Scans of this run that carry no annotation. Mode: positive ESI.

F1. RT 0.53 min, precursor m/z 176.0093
76.894 = 3, 76.998 = 6, 86.004 = 32, 86.029 = 2, 86.995 = 8, 89.035 = 3, 95.009 = 100, 96.004 = 6, 99.008 = 4, 104.014 = 41, 107.986 = 3, 116.006 = 28, 116.104 = 2, 116.992 = 3, 118.990 = 5, 120.958 = 3, 125.010 = 6, 146.010 = 8

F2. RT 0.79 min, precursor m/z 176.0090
76.996 = 11, 86.004 = 26, 86.089 = 5, 86.979 = 4, 86.996 = 19, 94.976 = 5, 95.008 = 100, 95.092 = 5, 96.000 = 12, 99.058 = 4, 102.950 = 4, 104.014 = 75, 107.002 = 6, 107.987 = 4, 116.006 = 39, 120.001 = 4, 125.012 = 15, 146.004 = 6

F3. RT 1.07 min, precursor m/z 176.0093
77.988 = 9, 85.977 = 4, 86.005 = 29, 86.993 = 28, 94.965 = 4, 94.986 = 4, 95.009 = 100, 95.050 = 6, 104.015 = 29, 105.011 = 5, 106.994 = 5, 113.015 = 4, 116.008 = 31, 120.947 = 5, 125.008 = 9, 126.006 = 7, 146.010 = 13, 155.016 = 4

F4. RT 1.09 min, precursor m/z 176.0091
78.016 = 4, 86.004 = 46, 86.996 = 3, 87.925 = 3, 93.876 = 4, 95.009 = 100, 96.005 = 16, 99.989 = 5, 102.957 = 3, 104.014 = 62, 104.073 = 3, 105.013 = 6, 106.999 = 8, 108.013 = 4, 110.989 = 4, 116.006 = 49, 125.013 = 15, 134.979 = 3

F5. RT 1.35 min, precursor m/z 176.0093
73.978 = 3, 76.995 = 13, 79.020 = 3, 82.871 = 7, 86.004 = 31, 86.989 = 15, 87.008 = 4, 94.960 = 3, 95.008 = 100, 97.003 = 4, 100.985 = 4, 102.951 = 4, 104.013 = 34, 107.114 = 3, 116.005 = 21, 116.997 = 5, 125.013 = 11, 146.008 = 14

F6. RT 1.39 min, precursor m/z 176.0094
79.020 = 6, 81.992 = 6, 86.003 = 28, 86.991 = 21, 95.008 = 100, 95.997 = 21, 102.951 = 4, 104.014 = 86, 109.022 = 5, 109.986 = 6, 116.005 = 42, 116.996 = 12, 117.996 = 5, 118.948 = 9, 125.011 = 34, 134.018 = 6, 136.997 = 9, 146.007 = 18

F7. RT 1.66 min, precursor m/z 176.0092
76.997 = 8, 77.944 = 3, 77.987 = 7, 86.003 = 29, 86.066 = 3, 86.993 = 5, 93.001 = 3, 95.010 = 100, 95.059 = 3, 96.006 = 8, 104.014 = 46, 107.002 = 3, 109.986 = 3, 116.005 = 20, 118.002 = 3, 125.012 = 6, 145.895 = 3, 147.005 = 3

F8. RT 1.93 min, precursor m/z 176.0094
70.890 = 5, 77.968 = 4, 77.992 = 5, 78.995 = 3, 86.004 = 30, 86.090 = 3, 86.993 = 5, 88.000 = 8, 95.009 = 100, 96.008 = 24, 104.015 = 74, 107.001 = 4, 116.005 = 16, 117.001 = 7, 125.012 = 15, 137.002 = 4, 146.008 = 18, 158.049 = 3

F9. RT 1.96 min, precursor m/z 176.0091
77.989 = 4, 78.985 = 3, 86.002 = 21, 86.993 = 12, 95.009 = 100, 95.998 = 14, 97.002 = 5, 99.003 = 3, 100.976 = 4, 102.955 = 2, 104.014 = 81, 106.997 = 2, 107.139 = 4, 113.020 = 3, 116.006 = 16, 125.010 = 20, 138.970 = 3, 146.008 = 12

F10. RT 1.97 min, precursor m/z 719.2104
135.042 = 20, 137.059 = 10, 147.040 = 15, 152.068 = 32, 163.039 = 100, 178.049 = 13, 181.050 = 16, 190.050 = 12, 224.054 = 36, 255.065 = 28, 272.091 = 12, 283.060 = 25, 284.064 = 9, 325.072 = 10, 412.103 = 12, 476.137 = 16, 522.134 = 21, 557.178 = 84

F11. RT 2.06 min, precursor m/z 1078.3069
152.072 = 13, 163.039 = 100, 178.048 = 7, 198.075 = 15, 208.056 = 7, 224.054 = 10, 255.065 = 20, 272.089 = 7, 283.061 = 32, 284.066 = 13, 318.098 = 22, 325.080 = 7, 360.113 = 15, 522.146 = 13, 557.174 = 8, 719.212 = 24, 917.290 = 8, 1078.308 = 7

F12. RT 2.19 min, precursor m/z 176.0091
76.997 = 5, 77.981 = 2, 86.002 = 8, 86.995 = 15, 87.995 = 2, 89.044 = 2, 94.977 = 3, 95.009 = 100, 96.004 = 13, 100.021 = 4, 100.982 = 2, 104.015 = 37, 107.982 = 3, 116.005 = 19, 125.010 = 10, 137.002 = 3, 145.977 = 2, 146.007 = 9

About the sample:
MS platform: Maxis II HD Bruker q-TOF
Study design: A spectral library of natural product standards from the NIH NGC collection, analysed by untargeted LC-MS/MS in positive ionization mode. Each run is a pooled well of pure compounds from a 96-well plate, so there are no experimental groups to compare.
Preparation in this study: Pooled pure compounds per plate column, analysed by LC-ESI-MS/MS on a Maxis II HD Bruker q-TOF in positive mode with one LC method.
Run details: run type: standard; material: 2-(3-hexyl-4-methyl-2,5-dioxopyrrol-1-yl)-3-hydroxybutanoic acid
Title: NIH NGC Natural Products 2406 Standards analyzed by untargeted LC-MS/MS in positive ionization mode - part 1
Repository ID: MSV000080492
